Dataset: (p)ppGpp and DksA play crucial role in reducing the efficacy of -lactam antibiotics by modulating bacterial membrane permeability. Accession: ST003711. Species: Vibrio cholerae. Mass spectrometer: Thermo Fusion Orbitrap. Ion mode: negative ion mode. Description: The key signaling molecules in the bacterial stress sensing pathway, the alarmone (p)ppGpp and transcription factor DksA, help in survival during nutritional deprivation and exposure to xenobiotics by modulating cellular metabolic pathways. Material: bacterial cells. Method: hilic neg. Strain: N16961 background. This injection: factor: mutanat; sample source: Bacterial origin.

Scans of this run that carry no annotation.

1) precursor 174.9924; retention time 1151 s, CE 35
54.648, 19
59.014, 100
64.383, 23
128.397, 22
135.445, 19
149.998, 24

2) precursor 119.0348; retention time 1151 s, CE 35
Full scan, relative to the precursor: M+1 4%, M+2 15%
59.014, 100

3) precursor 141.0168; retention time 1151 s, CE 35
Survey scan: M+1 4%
59.014, 100
78.918, 2

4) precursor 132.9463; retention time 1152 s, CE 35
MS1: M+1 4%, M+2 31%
51.641, 18
54.918, 19
59.014, 100
60.802, 17
63.140, 18
64.224, 18
68.387, 17
70.732, 17
72.767, 19
72.804, 15
121.860, 20
129.433, 17

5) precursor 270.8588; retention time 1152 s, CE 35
80.084, 100
94.880, 91
106.900, 85
164.150, 85

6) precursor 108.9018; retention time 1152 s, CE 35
67.756, 98
67.759, 88
70.605, 93
71.513, 100

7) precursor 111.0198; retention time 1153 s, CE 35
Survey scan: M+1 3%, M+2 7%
53.182, 46
57.064, 54
65.615, 44
67.226, 54
68.601, 49
111.019, 100

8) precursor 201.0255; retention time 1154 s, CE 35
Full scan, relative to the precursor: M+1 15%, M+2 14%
59.014, 100
75.057, 15
100.876, 15
124.908, 16

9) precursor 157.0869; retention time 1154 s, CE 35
59.014, 100

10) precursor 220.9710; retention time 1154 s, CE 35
59.013, 100
68.982, 32
73.029, 35
123.070, 34
205.122, 40

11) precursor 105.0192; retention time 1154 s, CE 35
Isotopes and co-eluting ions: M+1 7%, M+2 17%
59.014, 100

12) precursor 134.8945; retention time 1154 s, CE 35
59.013, 43
107.036, 33
112.074, 40
134.894, 100

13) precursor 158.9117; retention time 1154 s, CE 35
59.014, 100
60.017, 9
61.018, 4
73.982, 2
80.069, 2
149.972, 2
149.991, 2
149.997, 3
150.016, 2

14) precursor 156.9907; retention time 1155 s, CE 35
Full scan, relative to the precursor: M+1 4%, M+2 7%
59.014, 100

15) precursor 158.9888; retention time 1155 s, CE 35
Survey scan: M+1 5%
59.014, 100
60.017, 2
61.018, 4
139.930, 2

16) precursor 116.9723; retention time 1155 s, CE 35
59.013, 100
65.909, 33
73.029, 55
99.925, 46

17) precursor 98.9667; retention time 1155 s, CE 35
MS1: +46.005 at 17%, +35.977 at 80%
59.013, 52
60.993, 100
77.886, 30

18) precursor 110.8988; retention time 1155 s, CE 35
52.997, 89
61.658, 94
72.361, 96
86.797, 100
96.052, 89
108.213, 97

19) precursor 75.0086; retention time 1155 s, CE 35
51.939, 34
58.493, 37
59.005, 36
75.008, 100

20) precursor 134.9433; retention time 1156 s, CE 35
57.939, 50
59.013, 100
99.925, 60
106.079, 40
124.120, 41

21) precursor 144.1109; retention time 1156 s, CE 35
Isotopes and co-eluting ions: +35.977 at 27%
60.474, 100
60.526, 81
61.988, 96
68.406, 94
71.807, 80
92.500, 90
92.845, 75
92.910, 85
98.676, 85
121.688, 99
130.262, 97
132.485, 97

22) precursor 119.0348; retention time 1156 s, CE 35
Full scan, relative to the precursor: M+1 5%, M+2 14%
59.014, 100

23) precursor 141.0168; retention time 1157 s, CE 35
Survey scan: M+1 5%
59.014, 100
78.918, 1

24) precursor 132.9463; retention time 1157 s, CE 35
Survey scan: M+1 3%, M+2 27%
51.061, 18
57.891, 19
59.014, 100
65.907, 22

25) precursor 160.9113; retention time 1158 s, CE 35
57.961, 48
59.013, 100
61.988, 87
65.069, 42
80.107, 44
160.911, 52

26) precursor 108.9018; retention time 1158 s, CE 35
52.616, 83
55.530, 75
62.230, 79
66.086, 94
68.107, 93
93.285, 100
98.254, 79
98.920, 96
102.142, 83

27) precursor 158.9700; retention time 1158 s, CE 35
59.014, 100
60.017, 3
61.018, 5
90.976, 2

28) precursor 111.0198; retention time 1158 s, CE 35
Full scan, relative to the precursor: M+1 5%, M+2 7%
50.691, 73
54.999, 55
72.718, 71
90.076, 61
104.547, 67
111.019, 100

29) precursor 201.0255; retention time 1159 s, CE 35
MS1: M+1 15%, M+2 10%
59.014, 100
99.921, 13
154.815, 13
160.896, 14

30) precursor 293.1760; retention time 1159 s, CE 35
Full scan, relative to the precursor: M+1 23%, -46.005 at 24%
84.954, 15
96.960, 21
136.970, 17
220.147, 46
221.154, 100
236.105, 51

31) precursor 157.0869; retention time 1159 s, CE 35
59.014, 100

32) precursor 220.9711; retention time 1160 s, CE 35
59.013, 100
66.041, 43
138.944, 43
166.983, 59
218.185, 48

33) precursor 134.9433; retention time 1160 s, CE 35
56.002, 40
59.013, 100
63.990, 42
79.060, 48
99.925, 78
107.063, 40

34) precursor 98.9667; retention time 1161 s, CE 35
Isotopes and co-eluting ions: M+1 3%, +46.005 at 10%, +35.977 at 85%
59.066, 21
60.993, 100
67.066, 21
69.019, 26

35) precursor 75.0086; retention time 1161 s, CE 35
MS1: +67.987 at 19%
51.454, 35
57.720, 38
75.008, 100

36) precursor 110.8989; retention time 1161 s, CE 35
55.470, 88
61.853, 86
71.533, 93
74.984, 87
84.228, 100

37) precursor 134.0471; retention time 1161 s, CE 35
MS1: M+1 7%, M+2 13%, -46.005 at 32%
89.028, 36
107.036, 58
111.848, 33
134.047, 100

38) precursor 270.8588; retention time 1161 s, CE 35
51.117, 73
60.496, 100
62.243, 86
79.289, 71
79.358, 88
120.354, 89
153.682, 81
204.038, 85
260.539, 68

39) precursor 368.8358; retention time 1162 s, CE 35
81.998, 61
116.972, 71
142.929, 68
150.008, 100

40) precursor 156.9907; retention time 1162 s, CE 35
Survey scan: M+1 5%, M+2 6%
59.014, 100
